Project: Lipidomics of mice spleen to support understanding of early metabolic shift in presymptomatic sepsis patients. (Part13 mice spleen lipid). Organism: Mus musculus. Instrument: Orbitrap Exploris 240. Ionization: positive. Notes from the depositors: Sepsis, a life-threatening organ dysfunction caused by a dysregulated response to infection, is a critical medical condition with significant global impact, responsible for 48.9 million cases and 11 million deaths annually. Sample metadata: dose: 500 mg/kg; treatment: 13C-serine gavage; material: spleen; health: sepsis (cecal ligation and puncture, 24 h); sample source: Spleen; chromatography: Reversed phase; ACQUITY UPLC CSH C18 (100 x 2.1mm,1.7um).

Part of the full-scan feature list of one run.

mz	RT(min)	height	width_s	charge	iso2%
996.309	14.74	3.6e5	3	1	98
1200.409	14.74	2.8e5	4	-	-
1186.376	14.74	1.9e5	3	1	-
966.263	14.75	9.5e5	4	1	64
922.724	14.76	1.6e5	5	1	-
607.566	14.77	1.9e6	3	1	10
684.650	14.77	1.5e6	4	1	13
670.634	14.77	1.1e6	3	1	-
341.305	14.77	9.9e5	3	1	-
715.546	14.77	7.4e5	4	1	-
625.577	14.77	6.7e5	3	1	-
1473.336	14.77	5.8e5	16	1	101
698.666	14.77	5.4e5	4	1	-
1288.103	14.77	4.8e5	3	1	44
846.293	14.77	4.5e5	4	-	-
848.292	14.77	3.9e5	4	1	-
847.293	14.77	3.9e5	4	-	-
709.526	14.77	3.3e5	5	1	-
705.517	14.77	3.0e5	5	1	-
777.516	14.77	2.5e5	3	1	-
732.539	14.77	2.4e5	5	1	-
668.619	14.77	2.3e5	3	-	-
783.532	14.77	1.8e5	3	-	-
1472.336	14.78	3.9e5	10	-	-
1308.383	14.78	2.0e5	3	1	91
688.639	14.82	2.0e5	4	-	-
1368.183	14.84	9.7e5	3	1	-
1424.247	14.84	5.4e5	4	1	-
1211.292	14.84	5.4e5	7	-	-
1159.183	14.84	3.5e5	4	1	-
908.790	14.84	2.4e5	5	1	-
1235.325	14.84	1.9e5	4	1	-
1304.423	14.85	9.3e5	3	1	102
1290.419	14.85	7.7e5	3	1	-
1327.321	14.85	6.6e5	6	-	-
1250.235	14.85	6.1e5	3	1	55
634.647	14.85	5.5e5	6	1	-
1303.418	14.85	4.8e5	3	-	-
1161.182	14.85	4.4e5	4	1	25
802.389	14.85	4.1e5	3	1	-
707.739	14.85	3.5e5	4	1	-
1264.585	14.85	3.1e5	3	-	-
1284.326	14.85	2.9e5	5	1	60
1249.235	14.85	2.7e5	4	-	-
1264.546	14.85	2.5e5	3	-	-
1311.304	14.85	2.1e5	5	1	-
1289.403	14.85	2.0e5	3	-	-
1430.348	14.85	2.0e5	5	1	57
778.586	14.85	1.9e5	5	-	-
1458.231	14.86	1.8e6	11	1	-
998.306	14.86	1.9e5	3	1	-
676.661	14.86	1.7e5	4	-	-
997.309	14.86	1.7e5	3	-	-
777.574	14.86	1.7e5	13	-	-
1205.351	14.87	2.7e5	3	-	-
608.634	14.87	2.0e5	3	-	-
1278.332	14.88	8.0e5	4	1	-
684.614	14.88	3.5e5	15	1	-
1334.395	14.88	2.9e5	3	1	-
1204.349	14.88	2.0e5	3	-	-
689.569	14.88	1.8e5	5	-	-
1036.341	14.89	4.4e5	3	1	73
1413.373	14.89	4.3e5	16	-	-
723.734	14.90	1.6e6	4	1	22
632.634	14.90	1.5e6	4	1	-
688.601	14.90	4.5e5	4	1	-
1415.374	14.90	3.2e5	15	1	-
709.720	14.90	2.7e5	4	1	-
1159.363	14.91	2.1e5	3	1	58
965.339	14.92	1.1e6	3	1	53
964.338	14.92	1.1e6	3	-	-
918.297	14.92	2.1e5	3	-	-
919.299	14.92	2.0e5	3	1	-
738.550	14.93	1.2e6	24	1	18
732.617	14.93	1.1e6	6	1	13
800.717	14.93	6.5e5	7	1	19
828.649	14.93	1.8e5	3	1	-
1420.165	14.93	1.6e5	3	1	-
1364.279	14.95	1.1e6	5	1	-
788.678	14.95	5.6e5	6	1	19
786.701	14.95	5.2e5	6	1	-
753.546	14.95	4.0e5	7	1	26
757.649	14.95	2.8e5	7	-	-
1336.243	14.95	2.6e5	3	1	-
1147.327	14.97	7.2e5	5	1	67
1146.326	14.97	5.7e5	5	-	-
841.690	14.97	3.2e5	4	-	-
1203.391	14.97	2.0e5	3	1	50
813.658	14.98	1.9e6	4	1	-
1399.266	14.98	1.3e6	17	-	-
833.584	14.98	1.2e6	4	1	23
816.603	14.98	3.3e5	4	-	-
794.620	14.98	2.5e5	4	-	-
1402.264	14.99	7.5e5	18	1	-
1455.330	14.99	4.6e5	18	-	-
1276.429	14.99	3.2e5	3	1	50
1274.431	14.99	2.2e5	3	1	-
1383.402	15.00	1.7e5	3	1	-
1400.265	15.04	1.5e6	17	1	-
1456.328	15.04	5.3e5	18	1	-
1082.383	15.05	1.7e6	4	1	103
1398.266	15.05	8.9e5	17	-	-
1042.280	15.05	5.2e5	4	1	39
1040.281	15.05	4.5e5	3	1	-
1454.329	15.05	3.3e5	18	-	-
1404.261	15.05	2.6e5	17	-	-
674.643	15.06	2.2e5	4	-	-
652.661	15.07	5.4e5	5	1	24
1458.329	15.07	2.9e5	16	1	-
558.422	15.07	2.1e5	82	-	-
753.061	15.07	1.7e5	7	-	-
826.671	15.07	1.7e5	3	-	-
1366.438	15.08	6.7e5	3	1	39
1338.316	15.08	6.0e5	5	1	92
1378.444	15.08	5.1e5	5	1	92
1364.437	15.08	5.1e5	3	1	-
838.670	15.08	4.7e5	3	-	-
839.671	15.08	4.4e5	4	-	-
1296.349	15.08	2.6e5	11	1	-
600.468	15.08	2.3e5	68	-	-
1377.437	15.08	2.3e5	3	-	-
720.874	15.08	1.9e5	9	-	-
804.736	15.08	1.7e5	3	-	-
774.565	15.08	1.6e5	5	-	-
920.312	15.09	4.2e5	4	1	57
1306.311	15.09	2.2e5	9	-	-
278.893	15.09	2.1e5	26	-	-
1395.367	15.09	2.0e5	9	1	-
1253.247	15.10	2.7e5	7	-	-
1279.367	15.10	2.7e5	2	1	55
875.651	15.10	1.7e5	7	-	-
1352.344	15.11	4.9e5	3	1	-
1408.415	15.11	1.6e5	3	1	-
874.726	15.13	2.1e5	5	-	-
1414.974	15.13	1.9e5	4	1	31
1248.249	15.14	7.9e5	7	1	-
1250.249	15.15	9.9e5	7	1	49
1491.008	15.16	7.1e5	5	1	-
1440.990	15.17	1.0e6	5	1	45
1110.361	15.17	3.5e5	4	1	99
1491.316	15.17	2.1e5	33	1	46
1445.945	15.18	2.7e5	5	1	43
1489.320	15.18	2.0e5	33	-	-
990.773	15.19	2.9e5	4	2	-
1038.357	15.20	6.7e5	4	1	90
757.649	15.20	3.9e5	6	-	-
1349.449	15.20	2.8e5	3	1	58
936.823	15.20	2.4e5	8	1	-
992.881	15.20	1.7e5	3	-	-
590.624	15.20	1.7e5	3	-	-
1292.384	15.22	1.5e6	4	1	-
1471.960	15.22	7.5e5	5	1	56
675.591	15.22	4.9e5	3	1	-
1449.979	15.22	4.5e5	4	1	40
670.635	15.22	3.4e5	3	1	-
941.777	15.22	1.8e5	7	1	-
1493.935	15.23	2.4e5	3	1	-
691.564	15.23	1.9e5	3	-	-
841.246	15.25	5.0e5	3	2	-
1356.309	15.26	2.2e5	6	-	-
906.850	15.27	2.1e5	9	1	-
1466.493	15.28	1.9e6	4	-	-
1493.022	15.28	6.0e5	4	1	-
1452.460	15.28	5.9e5	4	1	104
1438.455	15.28	3.2e5	4	1	-
1451.457	15.28	3.1e5	4	-	-
1156.402	15.29	1.3e6	3	1	106
1490.317	15.29	2.4e5	28	-	-
1189.284	15.29	1.8e5	6	1	75
1115.299	15.30	2.9e5	3	1	73
712.645	15.32	3.4e5	13	1	-
1114.299	15.32	2.4e5	4	-	-
717.601	15.32	1.9e5	13	-	-
1426.369	15.33	2.1e5	3	1	-
994.330	15.37	2.0e5	5	1	89
870.696	15.40	1.8e5	4	1	-
1443.006	15.41	6.3e5	6	1	44
1447.959	15.41	1.8e5	5	1	45
1366.403	15.42	8.3e5	4	1	-
1128.316	15.43	1.6e6	3	1	106
878.256	15.43	1.6e6	3	2	-
1184.378	15.43	2.5e5	3	1	-
1473.975	15.44	7.3e5	5	1	44
1451.995	15.44	3.7e5	5	1	40
798.676	15.44	2.1e5	3	1	-
1112.375	15.45	4.1e5	3	1	86
756.701	15.46	3.2e5	4	1	-
1495.037	15.47	8.4e5	5	1	32
623.002	15.47	3.3e5	3	2	-
1064.793	15.50	3.0e5	4	2	-
1230.421	15.53	8.5e5	3	1	-
1189.317	15.55	1.7e5	3	1	60
961.819	15.57	3.6e5	4	1	-
481.413	15.57	2.5e5	3	2	-
1440.422	15.61	4.7e5	3	1	-
934.882	15.62	1.7e5	7	1	-
1068.349	15.62	1.7e5	5	1	99
1258.398	15.64	2.2e5	4	1	-
1202.334	15.65	1.0e6	4	1	-
1475.991	15.65	4.0e5	5	1	47
